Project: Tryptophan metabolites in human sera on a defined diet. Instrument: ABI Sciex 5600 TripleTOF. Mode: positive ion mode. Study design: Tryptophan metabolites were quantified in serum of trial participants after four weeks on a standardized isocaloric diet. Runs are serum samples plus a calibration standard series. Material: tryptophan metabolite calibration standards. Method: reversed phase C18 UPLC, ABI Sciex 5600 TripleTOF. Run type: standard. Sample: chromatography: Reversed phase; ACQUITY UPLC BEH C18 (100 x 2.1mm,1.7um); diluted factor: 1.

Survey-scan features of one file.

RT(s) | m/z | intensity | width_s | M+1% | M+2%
1079 | 122.108 | 2.6e3 | 12 | 16 | -
1079 | 391.335 | 2.6e3 | 9 | - | -
1079 | 149.038 | 1.1e3 | 9 | - | -
1079 | 217.130 | 1.1e3 | 14 | - | -
1079 | 124.098 | 1.0e3 | 9 | - | -
1079 | 108.090 | 1.0e3 | 12 | 13 | -
1079 | 124.976 | 9.1e2 | 9 | 16 | 51
1079 | 186.078 | 9.0e2 | 23 | 20 | 43
1079 | 335.167 | 8.9e2 | 11 | - | -
1079 | 250.207 | 8.7e2 | 21 | - | -
1079 | 98.970 | 8.4e2 | 9 | - | -
1079 | 173.097 | 7.7e2 | 9 | - | -
1079 | 305.195 | 7.3e2 | 11 | - | -
1079 | 279.192 | 7.1e2 | 14 | - | -
1079 | 441.354 | 6.8e2 | 14 | - | -
1079 | 427.303 | 6.4e2 | 11 | - | -
1079 | 429.297 | 6.0e2 | 16 | - | -
1079 | 313.182 | 5.4e2 | 11 | - | -
1079 | 195.123 | 5.4e2 | 32 | - | -
1079 | 114.102 | 5.3e2 | 9 | - | -
1079 | 228.223 | 5.0e2 | 21 | - | -
1079 | 136.125 | 5.0e2 | 18 | 17 | -
1079 | 167.089 | 4.7e2 | 9 | - | -
1079 | 393.347 | 4.6e2 | 16 | - | -
1079 | 143.973 | 4.3e2 | 14 | - | -
1079 | 115.975 | 4.2e2 | 16 | - | -
1079 | 428.305 | 3.8e2 | 9 | - | -
1079 | 205.109 | 3.7e2 | 62 | - | -
1079 | 100.965 | 3.7e2 | 9 | - | -
1079 | 199.117 | 3.5e2 | 14 | - | -
1079 | 315.215 | 3.4e2 | 9 | - | -
1079 | 158.979 | 3.3e2 | 21 | - | -
1079 | 113.143 | 3.1e2 | 16 | - | -
1079 | 349.228 | 3.0e2 | 14 | - | -
1079 | 251.210 | 3.0e2 | 16 | - | -
1079 | 255.227 | 3.0e2 | 16 | - | -
1079 | 90.514 | 2.9e2 | 14 | - | -
1079 | 385.359 | 2.8e2 | 14 | - | -
1079 | 356.342 | 2.8e2 | 14 | - | -
1079 | 235.195 | 2.8e2 | 16 | - | -
1079 | 185.135 | 2.7e2 | 39 | - | -
1079 | 171.118 | 2.6e2 | 21 | - | -
1079 | 341.347 | 2.5e2 | 14 | - | -
1079 | 99.977 | 2.4e2 | 14 | - | -
1079 | 367.347 | 2.4e2 | 44 | - | -
1079 | 140.083 | 2.4e2 | 21 | - | -
1079 | 255.261 | 2.4e2 | 11 | - | -
1079 | 269.168 | 2.4e2 | 14 | - | -
1081 | 60.048 | 3.0e3 | 368 | - | -
1081 | 52.021 | 7.1e2 | 12 | - | -
1081 | 55.045 | 5.7e2 | 12 | - | -
1081 | 457.409 | 4.8e2 | 14 | - | -
1081 | 69.049 | 4.0e2 | 12 | - | -
1081 | 55.012 | 3.6e2 | 14 | - | -
1081 | 61.043 | 2.6e2 | 12 | - | -
1099 | 414.325 | 2.3e3 | 18 | 24 | -
1099 | 441.356 | 7.3e2 | 11 | 41 | -
1099 | 279.194 | 6.1e2 | 16 | 24 | -
1099 | 228.224 | 4.0e2 | 28 | - | -
1099 | 393.345 | 3.6e2 | 25 | - | -
1099 | 205.111 | 3.5e2 | 18 | - | -
1099 | 315.218 | 3.1e2 | 14 | - | -
1099 | 393.257 | 3.1e2 | 16 | - | -
1099 | 489.426 | 3.1e2 | 16 | - | -
1099 | 383.344 | 2.9e2 | 11 | - | -
1102 | 392.339 | 8.3e2 | 14 | - | -
1102 | 349.228 | 3.8e2 | 14 | - | -
1102 | 338.384 | 2.4e2 | 12 | - | -
1134 | 56.053 | 2.2e3 | 18 | 4 | -
1134 | 67.033 | 1.2e3 | 16 | - | -
1134 | 53.016 | 7.2e2 | 16 | - | -
1134 | 52.021 | 6.8e2 | 11 | - | -
1134 | 261.163 | 6.4e2 | 23 | - | -
1134 | 55.011 | 3.4e2 | 18 | - | -
1136 | 413.320 | 7.8e3 | 9 | 36 | 9
1136 | 391.335 | 3.1e3 | 9 | 24 | 15
1136 | 122.108 | 2.7e3 | 16 | - | -
1136 | 441.355 | 1.4e3 | 11 | - | -
1136 | 149.038 | 1.3e3 | 11 | - | -
1136 | 250.208 | 1.3e3 | 11 | 12 | -
1136 | 124.098 | 1.1e3 | 16 | 16 | -
1136 | 98.970 | 1.0e3 | 9 | - | -
1136 | 108.090 | 9.9e2 | 14 | 10 | -
1136 | 124.976 | 9.9e2 | 14 | - | -
1136 | 217.130 | 9.9e2 | 16 | - | -
1136 | 186.079 | 9.5e2 | 14 | - | -
1136 | 305.193 | 9.0e2 | 14 | - | -
1136 | 335.167 | 8.6e2 | 14 | - | -
1136 | 279.193 | 8.3e2 | 14 | - | -
1136 | 429.296 | 6.9e2 | 16 | 41 | -
1136 | 100.965 | 6.8e2 | 11 | - | -
1136 | 173.097 | 6.7e2 | 14 | - | -
1136 | 436.399 | 6.5e2 | 11 | 27 | -
1136 | 239.118 | 6.5e2 | 11 | - | -
1136 | 419.370 | 6.1e2 | 11 | 14 | -
1136 | 228.222 | 6.0e2 | 23 | - | -
1136 | 489.425 | 5.8e2 | 16 | - | -
1136 | 195.123 | 5.4e2 | 11 | - | -
1136 | 114.102 | 5.2e2 | 14 | - | -
1136 | 167.088 | 4.8e2 | 14 | - | -
